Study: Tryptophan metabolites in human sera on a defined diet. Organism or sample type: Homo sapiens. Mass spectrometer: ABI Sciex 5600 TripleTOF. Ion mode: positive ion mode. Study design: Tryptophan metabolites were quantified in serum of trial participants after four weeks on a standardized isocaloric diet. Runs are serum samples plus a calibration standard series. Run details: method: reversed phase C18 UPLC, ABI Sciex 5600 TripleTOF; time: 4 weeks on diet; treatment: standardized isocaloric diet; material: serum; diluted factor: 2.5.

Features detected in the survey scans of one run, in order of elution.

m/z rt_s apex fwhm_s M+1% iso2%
53.942 23 3.6e1 25 - -
115.974 25 3.2e2 25 - -
128.080 25 2.0e2 25 - -
255.261 25 1.9e2 11 - -
217.883 25 1.9e2 16 - -
220.206 25 1.8e2 32 - -
275.921 25 1.8e2 41 - -
151.126 25 1.8e2 11 - -
158.133 25 1.7e2 11 - -
141.178 25 1.5e2 14 - -
371.365 25 1.3e2 11 - -
144.080 25 1.2e2 21 - -
114.066 25 1.1e2 25 - -
115.950 25 1.0e2 25 - -
153.143 25 9.9e1 30 - -
84.951 25 9.5e1 23 - -
158.017 25 9.2e1 21 - -
104.017 25 8.8e1 23 - -
156.082 25 8.3e1 16 - -
235.124 25 8.1e1 16 - -
112.053 25 8.1e1 28 - -
117.970 25 7.2e1 32 - -
95.093 25 7.1e1 25 - -
175.058 25 7.0e1 30 - -
180.085 25 6.7e1 14 - -
183.096 25 6.3e1 21 - -
157.081 25 5.8e1 25 - -
162.990 25 5.4e1 30 - -
242.284 25 4.6e1 25 - -
151.091 25 4.3e1 14 - -
96.051 28 8.4e1 32 - -
160.978 28 8.1e1 16 - -
327.118 28 7.1e1 28 - -
172.115 28 7.1e1 34 - -
180.120 28 6.1e1 18 - -
75.951 28 5.8e1 25 - -
185.946 28 4.1e1 18 - -
213.946 30 1.3e2 25 - -
143.949 30 1.1e2 16 - -
188.076 30 1.0e2 18 - -
84.004 30 6.4e1 32 - -
154.067 30 4.7e1 18 - -
69.999 32 1.2e2 25 - -
367.344 35 1.5e2 28 - -
385.355 35 9.9e1 21 - -
163.956 35 8.9e1 28 - -
135.130 35 5.5e1 14 - -
181.116 37 6.0e1 14 - -
112.016 39 8.6e2 9 - -
111.020 39 7.7e2 14 - -
84.966 39 4.9e2 12 - -
67.026 39 4.5e2 12 - -
182.981 39 2.2e2 7 - -
169.211 39 2.1e2 7 - -
239.264 39 2.0e2 7 - -
235.195 39 1.9e2 34 - -
62.028 39 1.8e2 9 - -
171.167 39 1.6e2 12 - -
188.197 39 1.6e2 9 - -
153.071 39 1.2e2 30 - -
144.117 39 1.1e2 16 - -
184.980 39 9.6e1 14 - -
125.997 39 9.6e1 14 - -
101.012 39 5.7e1 18 - -
176.139 42 6.7e2 16 - -
115.097 42 2.2e2 11 - -
146.179 42 9.7e1 9 - -
194.137 42 8.2e1 30 - -
335.166 44 7.1e2 21 27 -
214.080 44 3.2e2 16 - -
268.059 44 2.0e2 14 - -
356.952 44 1.8e2 9 - -
256.991 44 1.8e2 7 - -
136.061 46 4.7e2 9 - -
424.949 46 4.2e2 11 - -
287.104 46 2.7e2 21 - -
309.240 46 1.2e2 18 - -
203.172 46 9.7e1 9 - -
411.067 46 7.9e1 11 - -
247.141 46 6.7e1 16 - -
418.069 46 5.9e1 11 - -
211.165 46 5.9e1 18 - -
413.318 48 7.6e2 14 24 -
395.087 48 6.0e2 14 - -
350.074 48 2.5e2 14 - -
393.347 48 2.5e2 21 - -
492.946 48 2.5e2 14 - -
421.322 48 2.1e2 14 - -
464.087 48 1.9e2 11 - -
389.330 48 1.7e2 11 - -
294.045 48 1.3e2 9 - -
393.133 48 1.2e2 14 - -
239.188 48 9.5e1 14 - -
215.080 48 7.9e1 11 - -
465.043 48 7.9e1 9 - -
339.155 48 5.4e1 14 - -
365.981 51 8.2e1 9 - -
379.951 53 4.9e2 14 - -
226.265 53 4.3e2 11 - -
343.068 53 3.6e2 14 - -
158.484 53 3.2e2 11 - -
207.073 53 2.4e2 21 - -
479.063 53 2.1e2 11 - -
122.936 53 2.0e2 11 - -
108.958 53 1.7e2 11 - -
326.927 53 1.6e2 9 - -
213.099 53 1.5e2 14 - -
486.069 53 1.4e2 9 - -
216.039 53 1.4e2 11 - -
351.142 53 1.2e2 21 - -
296.978 53 1.0e2 9 - -
90.703 53 1.0e2 14 - -
205.114 55 2.4e2 23 - -
371.148 58 2.2e2 25 - -
158.109 58 1.4e2 21 - -
97.036 60 7.2e2 11 - -
309.167 60 6.9e2 7 - -
85.035 60 5.3e2 11 - -
243.055 60 1.6e2 16 - -
381.325 60 8.9e1 30 - -
204.108 62 2.5e2 14 - -
53.016 62 1.8e2 16 - -
148.111 65 9.8e2 11 - -
219.073 65 8.3e2 7 - -
145.064 65 5.9e2 11 - -
127.051 65 5.4e2 11 - -
117.946 65 2.7e2 9 - -
99.052 65 2.2e2 18 - -
109.038 65 1.6e2 9 - -
112.966 67 4.4e2 9 - -
130.978 67 4.2e2 9 - -
142.100 67 3.2e2 14 - -
186.979 67 1.1e2 16 - -
83.055 69 1.1e2 16 - -
78.783 71 8.5e2 9 - -
159.043 71 3.2e2 14 - -
101.012 71 2.8e2 14 - -
168.084 71 1.2e2 34 - -
274.123 74 7.3e2 16 - -
181.089 74 6.3e2 16 - -
86.066 74 3.0e2 14 - -
383.339 74 2.7e2 16 - -
271.293 74 2.3e2 14 - -
107.059 74 2.1e2 14 - -
371.362 74 1.8e2 23 - -
367.344 74 1.8e2 28 - -
239.030 83 1.0e2 14 - -
99.089 83 7.6e1 30 - -
227.162 83 5.5e1 28 - -
56.015 83 3.5e1 39 - -
291.106 85 6.4e2 21 16 -
154.100 85 3.5e2 9 - -
279.127 85 2.2e2 32 - -
183.123 85 2.0e2 14 - -
258.995 85 1.8e2 11 - -
167.094 85 1.6e2 11 - -
199.189 85 1.1e2 7 - -
257.277 85 1.1e2 28 - -
162.094 85 1.0e2 32 - -
355.112 85 8.6e1 30 - -
210.138 85 7.4e1 18 - -
221.211 85 6.0e1 14 - -
297.117 85 5.3e1 14 - -
256.997 88 3.3e2 14 - -
181.071 88 2.4e2 14 - -
114.065 88 1.7e2 28 - -
97.036 88 6.0e1 44 - -
201.099 88 5.5e1 18 - -
352.357 90 3.1e2 23 - -
219.198 90 3.1e2 30 - -
129.066 90 2.5e2 18 - -
341.136 90 2.4e2 21 - -
384.349 90 2.3e2 23 - -
100.084 90 2.1e2 55 - -
115.096 90 2.0e2 18 - -
119.099 90 1.8e2 14 - -
271.295 90 1.6e2 30 - -
133.042 90 1.6e2 14 - -
171.097 90 1.6e2 14 - -
181.117 90 1.6e2 18 - -
118.132 90 1.5e2 14 - -
153.073 90 1.4e2 9 - -
381.328 90 1.4e2 23 - -
373.152 90 1.4e2 11 - -
192.182 90 1.3e2 9 - -
188.148 90 1.2e2 16 - -
163.128 90 1.2e2 18 - -
392.338 90 1.2e2 28 - -
151.127 90 1.2e2 18 - -
155.124 90 1.1e2 23 - -
204.145 90 1.0e2 21 - -
125.108 90 9.9e1 51 - -
157.113 90 9.6e1 14 - -
100.121 90 9.4e1 16 - -
139.091 90 8.3e1 14 - -
121.111 90 7.8e1 51 - -
172.153 90 6.9e1 21 - -
143.097 90 6.3e1 30 - -
98.105 90 5.8e1 18 - -
150.042 90 4.3e1 18 - -
